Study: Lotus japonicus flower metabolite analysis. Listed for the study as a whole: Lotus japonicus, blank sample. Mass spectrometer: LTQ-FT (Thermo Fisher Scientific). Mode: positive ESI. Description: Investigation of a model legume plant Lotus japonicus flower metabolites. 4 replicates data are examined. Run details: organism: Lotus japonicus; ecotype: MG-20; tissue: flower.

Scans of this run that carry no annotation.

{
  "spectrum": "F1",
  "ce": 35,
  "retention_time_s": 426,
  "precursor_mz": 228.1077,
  "mz_values": [192.8651, 210.7921],
  "intensity_values": [100, 22]
}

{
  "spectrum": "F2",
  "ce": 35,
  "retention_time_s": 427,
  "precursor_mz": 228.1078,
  "mz_values": [192.8986, 210.7911],
  "intensity_values": [100, 24]
}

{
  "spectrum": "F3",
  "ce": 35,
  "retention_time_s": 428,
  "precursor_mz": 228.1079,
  "mz_values": [192.8759, 210.2675, 211.0215],
  "intensity_values": [100, 4, 20]
}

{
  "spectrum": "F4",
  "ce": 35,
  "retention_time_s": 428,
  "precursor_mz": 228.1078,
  "mz_values": [192.9538, 210.0847, 210.8524],
  "intensity_values": [100, 4, 19]
}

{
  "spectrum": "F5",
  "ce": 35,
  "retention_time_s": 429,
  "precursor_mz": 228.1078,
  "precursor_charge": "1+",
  "mz_values": [192.8946, 210.3471, 210.9821],
  "intensity_values": [100, 6, 16]
}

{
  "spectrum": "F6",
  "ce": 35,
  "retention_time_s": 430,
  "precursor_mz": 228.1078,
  "mz_values": [192.8984, 211.0388],
  "intensity_values": [100, 17]
}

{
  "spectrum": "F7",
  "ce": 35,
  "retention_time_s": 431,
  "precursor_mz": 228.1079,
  "mz_values": [192.8953, 210.1469, 210.8850],
  "intensity_values": [100, 4, 23]
}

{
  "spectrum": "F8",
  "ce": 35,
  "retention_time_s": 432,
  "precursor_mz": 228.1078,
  "mz_values": [192.9069, 210.8045],
  "intensity_values": [100, 30]
}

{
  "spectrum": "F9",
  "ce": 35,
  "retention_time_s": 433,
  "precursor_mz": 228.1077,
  "mz_values": [146.9016, 192.8873, 211.0024],
  "intensity_values": [3, 100, 26]
}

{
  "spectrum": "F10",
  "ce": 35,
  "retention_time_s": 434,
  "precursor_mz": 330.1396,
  "mz_values": [258.8333, 294.8626, 296.0469, 312.7211],
  "intensity_values": [9, 100, 6, 21]
}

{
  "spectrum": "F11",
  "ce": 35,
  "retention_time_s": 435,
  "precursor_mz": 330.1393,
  "mz_values": [258.9997, 294.9816, 295.9183, 312.2210, 312.9554],
  "intensity_values": [8, 100, 7, 8, 12]
}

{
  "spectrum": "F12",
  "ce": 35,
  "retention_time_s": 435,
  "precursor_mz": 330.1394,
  "mz_values": [258.8110, 294.9409, 295.9473, 312.1450, 312.8762],
  "intensity_values": [9, 100, 6, 5, 16]
}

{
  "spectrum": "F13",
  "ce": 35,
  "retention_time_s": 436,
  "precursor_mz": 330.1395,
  "mz_values": [258.8939, 294.9495, 296.0030, 312.1692, 312.8951],
  "intensity_values": [7, 100, 7, 7, 23]
}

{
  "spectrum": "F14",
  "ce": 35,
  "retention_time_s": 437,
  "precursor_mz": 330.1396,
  "mz_values": [258.8783, 294.9019, 295.9644, 312.2260, 312.8976],
  "intensity_values": [5, 100, 8, 9, 27]
}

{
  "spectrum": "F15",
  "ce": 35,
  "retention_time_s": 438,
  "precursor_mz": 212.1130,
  "mz_values": [162.9039, 179.9914, 194.8300],
  "intensity_values": [34, 25, 100]
}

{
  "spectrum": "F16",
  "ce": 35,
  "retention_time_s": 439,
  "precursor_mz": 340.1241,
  "mz_values": [156.9916, 170.9520, 174.9547, 188.9917, 286.9514, 303.8954, 304.7368, 322.0370, 322.9756],
  "intensity_values": [10, 9, 64, 33, 18, 5, 19, 100, 10]
}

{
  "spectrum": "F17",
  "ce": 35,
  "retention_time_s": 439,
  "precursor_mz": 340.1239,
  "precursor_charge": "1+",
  "mz_values": [156.9569, 171.0307, 174.9237, 188.9421, 286.8939, 304.0916, 304.8463, 322.0078, 323.0652],
  "intensity_values": [9, 8, 57, 33, 19, 7, 15, 100, 13]
}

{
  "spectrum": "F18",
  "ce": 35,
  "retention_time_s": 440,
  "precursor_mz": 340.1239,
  "mz_values": [157.0277, 170.9899, 174.8860, 188.9677, 286.9366, 304.0617, 304.7869, 322.0609, 323.0688],
  "intensity_values": [7, 9, 50, 37, 20, 4, 17, 100, 11]
}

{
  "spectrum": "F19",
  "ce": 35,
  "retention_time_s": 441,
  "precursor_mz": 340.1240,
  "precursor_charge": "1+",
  "mz_values": [157.0336, 171.0243, 174.9720, 188.9214, 286.9380, 304.1591, 304.8107, 322.0480, 323.0129],
  "intensity_values": [8, 9, 59, 37, 16, 7, 18, 100, 9]
}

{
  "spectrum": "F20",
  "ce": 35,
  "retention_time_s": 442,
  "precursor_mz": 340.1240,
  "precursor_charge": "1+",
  "mz_values": [157.0568, 171.0185, 174.9209, 175.9769, 188.9467, 286.9180, 303.8532, 304.6990, 322.0626, 323.1179],
  "intensity_values": [9, 10, 50, 3, 38, 18, 5, 19, 100, 11]
}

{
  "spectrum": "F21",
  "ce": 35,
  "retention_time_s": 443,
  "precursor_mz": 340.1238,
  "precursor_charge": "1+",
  "mz_values": [157.0233, 170.9825, 174.9760, 188.9975, 286.9298, 304.6949, 322.0638, 323.0400],
  "intensity_values": [8, 11, 50, 40, 19, 26, 100, 9]
}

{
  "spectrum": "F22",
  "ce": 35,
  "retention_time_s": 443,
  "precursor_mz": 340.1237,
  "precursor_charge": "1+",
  "mz_values": [156.9626, 171.0951, 174.9506, 188.9200, 286.9026, 303.9031, 304.7031, 322.0904, 323.0496],
  "intensity_values": [5, 11, 54, 43, 17, 4, 24, 100, 12]
}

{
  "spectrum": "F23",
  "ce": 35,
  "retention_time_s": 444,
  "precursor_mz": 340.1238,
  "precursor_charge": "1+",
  "mz_values": [156.9738, 170.9971, 174.9580, 188.9276, 189.9963, 286.8961, 321.9947, 323.0496],
  "intensity_values": [7, 9, 51, 41, 3, 19, 100, 15]
}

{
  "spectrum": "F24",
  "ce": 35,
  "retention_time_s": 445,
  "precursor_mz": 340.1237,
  "mz_values": [157.0376, 171.0212, 174.9774, 188.9891, 286.9158, 304.2299, 304.8743, 322.0057, 322.9866],
  "intensity_values": [8, 11, 48, 40, 18, 5, 18, 100, 9]
}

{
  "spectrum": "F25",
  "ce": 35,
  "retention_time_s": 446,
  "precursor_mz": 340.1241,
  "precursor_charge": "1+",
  "mz_values": [157.0619, 171.0834, 174.9225, 188.9438, 286.9078, 304.6971, 322.0645, 323.1531],
  "intensity_values": [8, 9, 49, 35, 17, 24, 100, 9]
}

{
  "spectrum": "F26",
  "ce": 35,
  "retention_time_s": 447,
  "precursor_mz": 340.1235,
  "mz_values": [157.0919, 171.0235, 174.9320, 188.9059, 286.9052, 304.2668, 304.8729, 320.8828, 322.0164, 322.9812],
  "intensity_values": [8, 11, 51, 34, 17, 6, 21, 4, 100, 11]
}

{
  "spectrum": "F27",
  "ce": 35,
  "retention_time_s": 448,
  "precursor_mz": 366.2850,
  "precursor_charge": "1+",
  "mz_values": [173.0587, 185.1511, 202.9859, 249.0166, 249.9849, 348.9313],
  "intensity_values": [4, 4, 6, 100, 4, 8]
}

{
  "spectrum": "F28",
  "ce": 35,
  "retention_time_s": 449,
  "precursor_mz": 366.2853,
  "mz_values": [173.0169, 185.0704, 203.0933, 249.0612, 250.1411, 349.0255],
  "intensity_values": [4, 3, 8, 100, 5, 7]
}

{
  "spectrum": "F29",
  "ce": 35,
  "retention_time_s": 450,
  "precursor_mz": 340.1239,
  "mz_values": [157.0213, 171.0056, 174.8964, 188.9111, 268.9567, 272.9769, 286.9215, 303.8077, 304.7064, 322.0023, 323.0057],
  "intensity_values": [7, 10, 54, 37, 3, 4, 20, 3, 25, 100, 13]
}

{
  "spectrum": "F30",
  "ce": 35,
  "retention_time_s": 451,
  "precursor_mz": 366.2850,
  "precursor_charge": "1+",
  "mz_values": [172.9943, 185.0578, 203.1314, 249.0556, 250.1199, 349.0252],
  "intensity_values": [4, 6, 9, 100, 7, 6]
}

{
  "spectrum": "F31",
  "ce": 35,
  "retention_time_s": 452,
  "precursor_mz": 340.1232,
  "mz_values": [156.9662, 170.9655, 174.9601, 175.9686, 189.0419, 273.0536, 286.9241, 304.1680, 304.8429, 321.9972, 323.0173],
  "intensity_values": [9, 8, 51, 3, 32, 3, 15, 7, 19, 100, 14]
}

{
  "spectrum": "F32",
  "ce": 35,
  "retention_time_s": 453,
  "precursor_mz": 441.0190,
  "mz_values": [306.9804, 308.0978],
  "intensity_values": [100, 5]
}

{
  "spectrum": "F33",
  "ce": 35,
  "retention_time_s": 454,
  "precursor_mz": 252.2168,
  "mz_values": [118.0428, 174.1423, 175.0457, 184.0515, 207.1387, 208.1205, 235.0755],
  "intensity_values": [6, 3, 6, 21, 100, 10, 7]
}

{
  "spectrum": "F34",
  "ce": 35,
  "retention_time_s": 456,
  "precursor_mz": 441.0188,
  "mz_values": [307.0202, 308.0042],
  "intensity_values": [100, 5]
}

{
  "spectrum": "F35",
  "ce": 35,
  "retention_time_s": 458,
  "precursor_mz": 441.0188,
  "mz_values": [306.9995, 308.1047],
  "intensity_values": [100, 4]
}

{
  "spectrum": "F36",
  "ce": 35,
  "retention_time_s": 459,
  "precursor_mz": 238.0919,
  "mz_values": [113.0501, 167.1111, 185.0120, 202.2570, 202.9128, 203.8521, 220.1006, 220.8092, 221.7691],
  "intensity_values": [33, 7, 13, 22, 100, 8, 36, 61, 3]
}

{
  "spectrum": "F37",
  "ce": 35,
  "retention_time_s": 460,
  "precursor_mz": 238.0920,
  "mz_values": [112.9708, 167.0500, 184.9910, 202.7694, 203.8726, 219.2054, 220.1180, 220.8963],
  "intensity_values": [26, 6, 12, 100, 8, 3, 26, 44]
}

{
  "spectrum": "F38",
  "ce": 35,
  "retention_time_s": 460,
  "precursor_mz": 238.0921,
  "mz_values": [113.0801, 167.0411, 185.0047, 202.7602, 203.9455, 219.1605, 220.2430, 220.9226, 221.7960],
  "intensity_values": [24, 6, 11, 100, 7, 3, 35, 41, 3]
}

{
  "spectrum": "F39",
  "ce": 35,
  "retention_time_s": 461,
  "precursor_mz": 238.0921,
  "mz_values": [112.9294, 167.0053, 185.0038, 193.0768, 202.2211, 202.8831, 203.8201, 219.1214, 220.2807, 220.9178, 221.9505],
  "intensity_values": [30, 7, 14, 3, 14, 100, 9, 3, 37, 49, 4]
}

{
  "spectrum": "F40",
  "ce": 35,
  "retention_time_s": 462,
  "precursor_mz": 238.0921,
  "mz_values": [112.9716, 167.0720, 185.0219, 202.2488, 202.8790, 204.0196, 220.2170, 220.9163],
  "intensity_values": [34, 6, 15, 13, 100, 9, 41, 46]
}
